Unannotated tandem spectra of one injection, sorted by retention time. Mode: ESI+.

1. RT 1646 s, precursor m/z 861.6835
[66.9873:2]|[66.9911:13]|[104.1072:7]|[297.2108:8]|[299.1956:2]|[309.2098:2]|[311.1894:8]|[353.2362:100]|[354.2393:4]|[371.2474:10]|[513.0548:3]|[607.4601:30]|[608.4673:3]

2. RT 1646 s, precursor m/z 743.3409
[104.1076:13]|[287.1721:10]|[289.1678:10]|[291.1670:11]|[317.1450:18]|[319.1433:15]|[320.1448:5]|[321.1434:11]|[335.1555:13]|[337.1529:11]|[338.1554:5]|[339.1516:5]|[345.1779:5]|[347.1737:6]|[349.1746:6]|[375.1874:100]|[376.1911:25]|[377.1840:86]|[378.1867:35]|[379.1830:88]|[380.1888:4]|[697.3316:13]

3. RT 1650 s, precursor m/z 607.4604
[56.9655:1]|[69.0704:1]|[98.9760:2]|[104.1074:3]|[116.9858:2]|[131.0017:1]|[134.9966:1]|[149.0122:1]|[279.1994:1]|[293.1769:4]|[297.2101:16]|[311.1896:12]|[312.1927:1]|[315.2205:4]|[329.1995:3]|[335.2251:2]|[337.2709:1]|[353.2362:100]|[354.2397:9]|[371.2470:8]|[379.2000:1]

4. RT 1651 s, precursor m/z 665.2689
[61.0412:2]|[90.9772:3]|[104.1075:8]|[139.0160:2]|[148.0135:3]|[168.8593:2]|[184.0732:3]|[217.1950:3]|[272.9823:8]|[274.9799:11]|[299.1958:6]|[327.1609:4]|[333.1549:2]|[337.2710:100]|[338.2746:17]|[348.9890:4]|[349.9944:3]|[350.9869:48]|[585.3274:3]|[633.2981:3]

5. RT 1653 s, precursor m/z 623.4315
[81.0704:1]|[90.9483:1]|[104.1074:10]|[184.0739:4]|[294.1660:3]|[295.1704:3]|[309.1499:2]|[309.2042:14]|[313.1819:8]|[321.0850:4]|[327.1625:7]|[328.1653:1]|[337.1823:1]|[337.2717:8]|[345.1422:7]|[367.1925:6]|[368.2108:4]|[369.2086:100]|[370.2134:9]|[465.7118:2]|[543.3057:3]|[623.4343:7]

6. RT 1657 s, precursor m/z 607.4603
[57.0705:1]|[69.0706:2]|[77.0989:1]|[86.0968:2]|[89.0604:2]|[104.1072:13]|[111.1172:2]|[184.0730:2]|[293.1743:5]|[297.2091:16]|[311.1887:17]|[315.2197:3]|[317.1459:2]|[321.1417:2]|[329.1991:2]|[335.2246:2]|[337.2719:2]|[353.2358:100]|[354.2415:7]|[371.2461:11]|[430.7106:1]|[607.4633:6]

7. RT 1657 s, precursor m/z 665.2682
[71.0864:3]|[83.0859:4]|[86.0969:3]|[89.0604:3]|[90.9771:5]|[96.0764:3]|[104.1075:18]|[272.9818:6]|[274.9800:7]|[299.1966:12]|[307.1379:4]|[327.1673:3]|[337.2709:100]|[337.3092:5]|[338.2768:5]|[348.9902:5]|[349.9941:3]|[350.9865:45]|[540.4789:4]|[558.4866:5]|[585.3315:4]|[633.2959:8]

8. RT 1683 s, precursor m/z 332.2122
[57.0706:3]|[69.0705:3]|[71.0861:3]|[85.1016:2]|[97.1016:3]|[98.9846:37]|[176.9893:4]|[242.8641:4]|[258.8787:4]|[259.8774:10]|[260.8748:29]|[268.2633:8]|[269.2668:21]|[270.2698:69]|[271.2726:6]|[285.8555:4]|[286.8538:10]|[302.8674:2]|[303.8670:11]|[304.8646:32]|[319.2119:3]|[332.2124:100]

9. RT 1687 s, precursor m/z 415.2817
[54.0691:2]|[89.0596:2]|[100.8562:2]|[123.0242:2]|[156.9491:2]|[290.0676:2]|[315.1366:3]|[322.3340:2]|[415.2802:100]

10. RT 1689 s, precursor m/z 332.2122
[57.0705:3]|[69.0703:2]|[71.0861:3]|[83.0861:3]|[97.1015:2]|[98.9846:34]|[176.9892:3]|[242.8639:5]|[258.8777:3]|[259.8780:10]|[260.8747:32]|[268.2635:8]|[269.2667:17]|[270.2699:66]|[271.2723:7]|[285.8555:3]|[286.8540:11]|[302.8655:3]|[303.8674:13]|[304.8646:37]|[319.2114:3]|[332.2124:100]

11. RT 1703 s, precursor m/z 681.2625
[103.8602:4]|[104.1075:4]|[105.1113:4]|[272.9839:7]|[274.9789:10]|[315.1282:7]|[317.1447:7]|[319.1422:11]|[348.9911:9]|[350.9875:100]|[353.2663:28]|[400.7560:5]

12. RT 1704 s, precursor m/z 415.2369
[57.0707:2]|[59.0499:2]|[69.0707:1]|[71.0861:2]|[89.0602:3]|[91.0580:1]|[123.0246:1]|[129.0529:1]|[131.0017:2]|[149.0120:4]|[177.0073:2]|[295.1933:16]|[296.1967:1]|[313.2048:100]|[314.2081:10]|[315.1385:4]|[331.2154:86]|[332.2183:8]|[344.9761:1]|[349.2269:3]|[369.2353:5]|[415.2316:3]

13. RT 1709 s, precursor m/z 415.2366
[71.0857:1]|[89.0601:3]|[91.0575:1]|[104.1063:1]|[131.0006:2]|[149.0121:4]|[177.0063:2]|[295.1929:16]|[296.1962:2]|[313.2047:100]|[314.2084:9]|[315.1398:3]|[331.2153:90]|[332.2187:8]|[344.9733:1]|[349.2237:3]|[369.2349:5]|[387.2432:2]|[415.2322:2]

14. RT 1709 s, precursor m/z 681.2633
[86.0970:2]|[104.1070:5]|[113.0956:4]|[203.0089:14]|[262.0822:3]|[272.9833:19]|[274.9795:20]|[276.1023:3]|[315.1316:4]|[317.1462:13]|[319.1431:5]|[348.9902:5]|[349.9942:5]|[350.9870:100]|[351.2516:4]|[353.2665:29]|[354.2697:4]|[360.8718:3]|[400.3690:3]|[513.8714:3]|[632.2045:4]

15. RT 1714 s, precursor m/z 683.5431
[104.1070:26]|[200.2210:3]|[203.0083:16]|[237.8535:4]|[315.1277:4]|[317.1454:5]|[352.9826:14]|[353.2665:100]|[354.2702:5]|[359.0293:6]

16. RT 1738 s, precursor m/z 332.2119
[57.0706:4]|[69.0703:2]|[71.0862:3]|[83.0860:2]|[85.1016:2]|[95.0859:2]|[98.9845:29]|[176.9893:2]|[242.8637:5]|[258.8760:4]|[259.8776:10]|[260.8746:30]|[268.2635:7]|[269.2667:19]|[270.2697:67]|[271.2723:6]|[285.8568:3]|[286.8535:11]|[302.8664:3]|[303.8672:13]|[304.8644:38]|[332.2122:100]

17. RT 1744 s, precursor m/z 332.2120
[57.0706:3]|[81.0703:2]|[98.9846:32]|[174.9388:2]|[176.9893:3]|[180.8631:2]|[240.2690:2]|[242.8631:5]|[258.8776:4]|[259.8776:10]|[260.8747:33]|[268.2635:8]|[269.2663:19]|[270.2697:65]|[271.2729:7]|[285.8570:4]|[286.8538:12]|[302.8686:3]|[303.8673:13]|[304.8646:39]|[319.2108:2]|[332.2122:100]

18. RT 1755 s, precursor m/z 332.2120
[57.0705:2]|[69.0703:2]|[81.0702:2]|[98.9846:39]|[176.9890:3]|[180.8630:3]|[210.0559:2]|[240.2688:2]|[242.8637:5]|[258.8769:5]|[259.8774:11]|[260.8747:37]|[268.2636:8]|[269.2666:21]|[270.2697:70]|[271.2724:8]|[285.8564:5]|[286.8540:12]|[302.8663:3]|[303.8675:16]|[304.8646:43]|[332.2124:100]

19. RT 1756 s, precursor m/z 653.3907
[59.0497:2]|[104.1073:9]|[164.8786:2]|[165.2039:2]|[315.1306:3]|[325.2729:12]|[513.0529:4]|[573.3408:4]|[573.4325:100]|[574.4345:10]

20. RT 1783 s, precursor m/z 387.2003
[57.0710:10]|[59.0502:9]|[59.0614:9]|[60.0819:8]|[69.0708:8]|[71.0865:5]|[95.0861:4]|[111.1176:6]|[149.0239:29]|[191.0326:5]|[212.9532:20]|[223.0452:6]|[230.9636:5]|[247.0954:14]|[256.9429:24]|[263.0908:12]|[274.9538:100]|[275.9575:5]|[278.1130:4]|[287.1475:81]|[297.1674:4]|[387.1982:45]

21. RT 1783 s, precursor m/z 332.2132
[86.0974:6]|[91.0550:3]|[95.0864:3]|[98.9850:29]|[104.1076:3]|[176.9898:3]|[184.0742:4]|[240.1007:4]|[242.8651:5]|[258.8776:4]|[259.8785:12]|[260.8757:35]|[268.2643:6]|[269.2678:17]|[270.2708:59]|[271.2734:6]|[285.8580:4]|[286.8548:12]|[302.8686:3]|[303.8688:13]|[304.8657:40]|[332.2137:100]

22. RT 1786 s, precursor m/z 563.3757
[104.1074:1]|[184.0733:12]|[185.0751:1]|[563.3767:100]

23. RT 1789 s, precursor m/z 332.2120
[57.0705:2]|[86.0969:4]|[91.0547:2]|[98.9845:29]|[104.1073:3]|[176.9886:3]|[184.0735:3]|[240.0998:3]|[242.8640:5]|[258.8778:4]|[259.8772:11]|[260.8746:35]|[268.2632:7]|[269.2666:18]|[270.2696:60]|[271.2722:5]|[285.8560:4]|[286.8539:12]|[302.8671:2]|[303.8672:15]|[304.8644:40]|[332.2122:100]

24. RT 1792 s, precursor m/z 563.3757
[86.0967:1]|[104.1071:1]|[184.0731:15]|[185.0767:1]|[483.2841:1]|[563.3765:100]

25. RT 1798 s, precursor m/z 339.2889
[55.0550:19]|[57.0343:17]|[57.0707:34]|[67.0550:25]|[69.0706:51]|[71.0861:18]|[81.0704:41]|[83.0861:50]|[95.0859:51]|[97.1015:44]|[107.0857:13]|[109.1015:32]|[111.1172:15]|[121.1013:28]|[123.1170:15]|[135.1168:33]|[149.1324:18]|[247.2422:14]|[265.2521:23]|[293.1774:15]|[311.1891:59]|[339.2879:100]

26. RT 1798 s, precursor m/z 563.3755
[86.0967:1]|[104.1072:1]|[184.0732:14]|[185.0769:1]|[345.1772:3]|[563.3768:100]

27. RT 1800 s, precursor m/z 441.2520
[57.0341:2]|[57.0705:2]|[59.0499:17]|[71.0860:2]|[81.0704:4]|[87.0443:2]|[89.0600:3]|[90.9769:2]|[98.9845:3]|[101.0600:3]|[115.0754:2]|[117.0909:4]|[133.0856:2]|[139.0155:7]|[218.8801:2]|[258.9111:3]|[321.2091:33]|[322.2123:4]|[339.2203:100]|[340.2232:10]|[357.2309:15]|[395.2482:2]

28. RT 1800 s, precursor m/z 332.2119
[81.0703:2]|[86.0968:2]|[91.0546:3]|[95.0858:3]|[98.9845:28]|[176.9890:3]|[180.8638:2]|[241.8672:2]|[242.8643:5]|[258.8775:5]|[259.8777:10]|[260.8747:34]|[268.2632:7]|[269.2666:18]|[270.2696:63]|[271.2721:6]|[285.8561:3]|[286.8538:12]|[302.8669:2]|[303.8673:14]|[304.8643:40]|[332.2122:100]

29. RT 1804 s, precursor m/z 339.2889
[55.0550:18]|[57.0343:20]|[57.0707:23]|[67.0549:20]|[69.0705:56]|[71.0861:19]|[81.0704:36]|[83.0861:51]|[85.1017:12]|[95.0859:49]|[97.1016:43]|[109.1014:35]|[111.1169:17]|[121.1013:28]|[123.1170:13]|[135.1169:26]|[149.1325:18]|[247.2423:14]|[265.2521:22]|[293.1783:12]|[311.1890:45]|[339.2879:100]

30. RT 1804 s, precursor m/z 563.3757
[81.0704:1]|[89.0602:1]|[104.1073:1]|[184.0734:12]|[185.0766:1]|[343.1606:2]|[345.1773:3]|[483.2810:1]|[509.1166:1]|[563.3766:100]

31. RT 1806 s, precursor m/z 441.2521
[57.0707:3]|[59.0499:17]|[62.0606:2]|[71.0860:2]|[81.0704:4]|[89.0601:4]|[90.9769:2]|[98.9845:6]|[101.0600:4]|[115.0753:2]|[117.0912:4]|[133.0859:2]|[139.0153:6]|[218.8805:3]|[258.9115:4]|[321.2090:34]|[322.2110:3]|[339.2202:100]|[340.2233:7]|[357.2308:14]|[358.2340:2]|[395.2455:2]

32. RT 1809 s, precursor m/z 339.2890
[55.0550:14]|[57.0343:17]|[57.0707:27]|[67.0549:22]|[69.0705:52]|[71.0861:19]|[81.0704:41]|[83.0860:52]|[93.0703:13]|[95.0859:57]|[97.1015:37]|[107.0858:15]|[109.1015:33]|[111.1170:14]|[121.1013:35]|[123.1170:12]|[135.1168:34]|[149.1324:18]|[247.2414:16]|[265.2521:18]|[311.1889:39]|[339.2881:100]

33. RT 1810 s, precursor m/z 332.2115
[81.0704:2]|[91.0545:2]|[95.0858:2]|[98.9845:28]|[174.9394:2]|[176.9889:2]|[180.8633:2]|[241.8669:2]|[242.8641:5]|[258.8776:4]|[259.8772:11]|[260.8747:34]|[268.2630:7]|[269.2667:17]|[270.2697:62]|[271.2727:6]|[285.8568:4]|[286.8535:11]|[302.8671:2]|[303.8672:13]|[304.8644:38]|[332.2123:100]

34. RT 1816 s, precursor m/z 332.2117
[66.8921:2]|[91.0543:2]|[98.9846:28]|[174.9390:2]|[176.9889:2]|[180.8637:2]|[242.8638:6]|[258.8779:4]|[259.8774:11]|[260.8748:33]|[268.2632:7]|[269.2666:18]|[270.2698:62]|[271.2729:7]|[285.8566:4]|[286.8539:12]|[302.8672:3]|[303.8673:13]|[304.8645:37]|[332.2125:100]

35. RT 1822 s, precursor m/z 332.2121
[57.0702:2]|[91.0540:2]|[95.0855:2]|[98.9845:28]|[100.9881:2]|[176.9888:3]|[180.8635:2]|[242.8641:6]|[258.8775:4]|[259.8777:11]|[260.8746:35]|[268.2629:7]|[269.2666:17]|[270.2697:63]|[271.2724:6]|[285.8564:4]|[286.8539:11]|[302.8661:3]|[303.8671:13]|[304.8644:37]|[332.2124:100]

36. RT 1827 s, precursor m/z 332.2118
[57.0705:3]|[66.9924:3]|[69.0706:2]|[81.0699:2]|[95.0857:3]|[97.1016:2]|[98.9846:27]|[176.9892:2]|[242.8636:5]|[258.8775:4]|[259.8774:10]|[260.8747:33]|[268.2637:7]|[269.2667:20]|[270.2697:64]|[271.2722:5]|[285.8567:3]|[286.8540:11]|[302.8662:3]|[303.8673:12]|[304.8644:38]|[332.2124:100]

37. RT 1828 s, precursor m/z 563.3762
[59.0498:2]|[89.0600:1]|[184.0734:14]|[185.0770:1]|[483.2839:1]|[563.3764:100]

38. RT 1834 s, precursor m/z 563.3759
[59.0499:2]|[86.0968:1]|[89.0603:1]|[104.1080:1]|[184.0734:18]|[185.0764:2]|[483.2798:1]|[563.3769:100]

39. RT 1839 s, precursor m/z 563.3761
[86.0970:1]|[104.1072:1]|[184.0733:14]|[563.3766:100]

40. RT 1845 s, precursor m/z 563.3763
[59.0499:1]|[67.0322:3]|[184.0733:11]|[185.0776:1]|[462.2768:1]|[563.3770:100]

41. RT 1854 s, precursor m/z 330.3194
[98.9846:11]|[240.8663:1]|[257.8811:1]|[258.8771:6]|[268.2633:100]|[269.2666:59]|[270.2697:2]|[284.8560:2]|[301.8708:1]|[302.8667:8]|[330.3167:2]

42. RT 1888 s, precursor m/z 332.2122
[57.0707:3]|[69.0708:2]|[81.0703:2]|[98.9846:30]|[176.9891:3]|[180.8632:3]|[184.0727:3]|[240.0990:2]|[242.8638:6]|[258.8770:5]|[259.8774:13]|[260.8748:40]|[268.2633:8]|[269.2668:18]|[270.2698:61]|[271.2727:5]|[285.8569:5]|[286.8539:14]|[302.8674:3]|[303.8673:16]|[304.8646:47]|[332.2124:100]

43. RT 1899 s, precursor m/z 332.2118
[67.0548:2]|[69.0704:2]|[81.0703:2]|[83.0860:2]|[95.0861:4]|[98.9846:30]|[176.9893:3]|[180.8640:2]|[242.8642:5]|[258.8777:4]|[259.8775:11]|[260.8748:35]|[268.2637:7]|[269.2667:16]|[270.2698:63]|[271.2729:6]|[285.8564:4]|[286.8540:11]|[302.8669:2]|[303.8675:13]|[304.8646:38]|[332.2123:100]

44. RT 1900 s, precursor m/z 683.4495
[59.0498:3]|[78.0225:2]|[89.0603:3]|[104.1070:3]|[172.8412:2]|[216.1436:2]|[301.1410:100]|[302.1451:4]|[405.2974:5]|[516.2433:2]|[523.5889:3]|[561.1423:3]

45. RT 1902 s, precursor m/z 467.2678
[57.0706:1]|[59.0499:2]|[62.0608:2]|[66.8961:2]|[71.0859:1]|[81.0703:1]|[89.0601:2]|[101.0600:13]|[155.0099:1]|[327.2874:2]|[347.2253:100]|[348.2287:11]|[365.2357:6]|[403.2502:1]

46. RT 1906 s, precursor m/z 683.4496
[67.2326:34]|[67.2365:10]|[67.2396:9]|[67.2425:8]|[79.5421:4]|[145.3565:6]|[242.4096:5]|[301.1411:100]|[359.0292:7]

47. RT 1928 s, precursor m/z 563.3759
[66.9006:1]|[66.9044:2]|[86.0971:1]|[89.0600:1]|[104.1073:9]|[184.0733:12]|[185.0767:1]|[563.3770:100]

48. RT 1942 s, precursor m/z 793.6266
[56.0099:5]|[81.0192:98]|[90.9772:8]|[94.0269:22]|[99.9506:5]|[104.1072:12]|[136.0733:8]|[164.1051:7]|[186.7797:5]|[192.1368:10]|[206.1513:6]|[212.0779:5]|[221.1754:27]|[245.1100:6]|[248.1623:6]|[250.1774:100]|[266.1721:28]|[274.9961:6]|[277.9389:6]|[281.9514:7]|[301.2114:9]|[362.2965:6]

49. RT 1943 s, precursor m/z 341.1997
[57.0706:5]|[69.0704:4]|[71.0861:3]|[81.0704:4]|[83.0860:3]|[85.1017:2]|[95.0858:4]|[97.1016:4]|[109.1018:3]|[121.1013:2]|[123.1168:2]|[219.2098:3]|[295.1927:17]|[305.1454:3]|[313.2045:100]|[314.2079:7]|[319.1252:8]|[321.1408:16]|[327.1806:2]|[331.2151:90]|[332.2187:7]|[339.1534:4]

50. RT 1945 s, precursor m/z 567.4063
[57.0706:5]|[71.0861:5]|[85.1019:2]|[89.0601:4]|[95.0858:3]|[104.1073:2]|[279.2169:3]|[307.1354:3]|[309.1503:11]|[311.1643:11]|[315.2375:10]|[327.1616:12]|[328.1788:3]|[329.1770:70]|[330.1802:7]|[333.2484:100]|[334.2507:9]|[346.1913:4]|[347.1877:58]|[348.1910:6]|[353.1823:4]|[365.1988:7]

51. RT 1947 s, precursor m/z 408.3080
[57.0706:2]|[81.0191:100]|[89.0599:4]|[94.0268:34]|[95.0346:4]|[101.0601:10]|[108.0426:9]|[109.0503:2]|[122.0580:7]|[136.0734:10]|[137.0808:2]|[150.0890:12]|[164.1048:11]|[178.1203:16]|[179.1273:4]|[192.1358:9]|[206.1517:13]|[221.1751:7]|[248.1624:6]|[250.1777:64]|[266.1725:17]|[317.1449:2]

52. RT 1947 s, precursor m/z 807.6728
[169.0574:1]|[211.8142:1]|[246.9934:1]|[295.1925:20]|[296.1974:1]|[313.2047:100]|[314.2082:5]|[331.2152:95]|[332.2191:6]|[349.2249:2]

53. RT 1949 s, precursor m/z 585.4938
[57.0707:4]|[59.0499:7]|[89.0601:12]|[90.9773:9]|[104.1074:4]|[313.2057:3]|[315.2390:7]|[329.1770:8]|[329.2322:100]|[330.2358:10]|[331.2162:8]|[332.2191:3]|[333.2485:98]|[334.2509:13]|[347.1906:7]|[347.2428:83]|[348.2457:9]|[365.2535:59]|[366.2560:9]|[383.2657:3]|[571.0213:3]|[571.4778:8]

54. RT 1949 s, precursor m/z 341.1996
[57.0707:4]|[69.0706:3]|[71.0863:3]|[81.0704:4]|[83.0861:3]|[95.0859:4]|[97.1017:4]|[109.1014:3]|[121.1012:3]|[135.1167:3]|[149.1319:2]|[295.1928:20]|[305.1453:3]|[313.2048:100]|[314.2080:9]|[319.1249:8]|[320.1459:4]|[321.1408:18]|[327.1879:3]|[331.2154:95]|[332.2182:7]|[339.1523:4]

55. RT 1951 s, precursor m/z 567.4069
[57.0706:4]|[71.0863:4]|[81.0706:2]|[83.0860:1]|[85.1017:3]|[89.0603:3]|[95.0862:3]|[109.1012:1]|[279.2159:3]|[309.1509:12]|[311.1644:12]|[315.2378:10]|[327.1616:15]|[329.1771:69]|[330.1806:6]|[333.2484:100]|[334.2508:8]|[346.1927:3]|[347.1877:58]|[348.1901:4]|[353.1825:3]|[365.1989:8]

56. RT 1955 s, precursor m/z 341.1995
[57.0706:4]|[69.0706:4]|[71.0862:3]|[81.0704:4]|[83.0861:4]|[95.0859:5]|[97.1018:3]|[109.1015:3]|[121.1013:3]|[123.1171:3]|[135.1166:3]|[217.1947:2]|[219.2112:3]|[295.1931:20]|[305.1451:2]|[313.2047:100]|[314.2077:7]|[319.1257:8]|[321.1411:17]|[331.2154:90]|[332.2188:7]|[339.1515:3]

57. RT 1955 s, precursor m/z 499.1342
[57.0706:4]|[59.0499:14]|[71.0861:4]|[89.0602:4]|[101.0604:7]|[117.0913:4]|[274.9526:17]|[317.1464:16]|[319.1415:15]|[320.1436:4]|[321.1399:15]|[329.1771:4]|[336.8032:5]|[345.2098:100]|[346.2133:10]|[347.1875:6]|[363.2207:28]|[364.2230:4]|[369.1773:6]|[471.1624:7]|[485.1002:4]|[499.1403:8]

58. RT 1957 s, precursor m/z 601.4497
[59.0500:3]|[101.0600:2]|[333.2479:1]|[334.2521:2]|[335.2484:2]|[345.2099:100]|[346.2134:10]|[363.2206:29]|[364.2238:3]

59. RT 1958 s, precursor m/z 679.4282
[67.0438:5]|[67.0476:2]|[67.0550:3]|[81.0704:3]|[95.0861:5]|[121.1016:2]|[175.1120:4]|[189.1642:4]|[221.1541:2]|[243.0360:7]|[287.2374:3]|[305.2476:19]|[306.2522:5]|[351.2252:11]|[353.1642:2]|[354.1656:6]|[355.1612:19]|[356.1678:2]|[371.1735:15]|[372.1756:31]|[373.1725:100]|[374.1766:6]

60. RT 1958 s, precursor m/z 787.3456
[163.1487:5]|[175.1119:7]|[184.0731:19]|[189.1642:5]|[199.0143:5]|[253.0623:4]|[263.9620:5]|[301.2115:6]|[305.2473:24]|[306.2500:6]|[339.9949:4]|[352.2295:6]|[353.1646:8]|[355.1636:18]|[367.1605:5]|[369.1773:100]|[370.1803:24]|[371.1739:97]|[372.1777:27]|[373.1728:79]|[405.2964:6]|[451.3869:5]

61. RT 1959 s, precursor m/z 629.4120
[59.0499:4]|[66.9212:8]|[95.0860:5]|[104.1075:5]|[121.1012:4]|[175.1118:4]|[189.1639:4]|[235.1687:3]|[243.0369:5]|[287.2375:4]|[301.1414:4]|[305.2474:18]|[306.2512:4]|[345.2103:3]|[351.2276:8]|[353.1623:4]|[354.1665:7]|[355.1614:18]|[371.1733:14]|[372.1764:30]|[373.1727:100]|[374.1755:10]

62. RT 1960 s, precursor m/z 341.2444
[57.0706:5]|[67.0549:3]|[69.0705:4]|[71.0862:3]|[81.0704:4]|[83.0859:4]|[91.0582:2]|[95.0859:4]|[97.1015:4]|[109.1014:3]|[121.1015:3]|[135.1170:3]|[295.1932:17]|[305.1437:2]|[313.2047:100]|[314.2079:8]|[319.1257:7]|[321.1412:17]|[327.1817:2]|[331.2153:80]|[332.2187:7]|[339.1523:3]

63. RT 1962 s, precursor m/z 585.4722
[57.0707:3]|[59.0498:3]|[66.9584:7]|[87.0446:2]|[89.0604:5]|[90.9771:3]|[95.0861:1]|[104.1075:2]|[133.0862:3]|[315.2391:1]|[329.2319:100]|[330.2338:13]|[333.2488:23]|[334.2507:3]|[347.2429:70]|[348.2457:10]|[365.2536:60]|[366.2549:9]|[369.1775:6]|[371.1726:3]|[383.2651:3]|[571.4732:4]

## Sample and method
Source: Bathymodiolus puteoserpentis
Instrument: Q Exactive
Preparation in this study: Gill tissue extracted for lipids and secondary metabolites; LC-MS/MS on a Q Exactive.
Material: gill tissue
Data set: Bathymodiolus comp
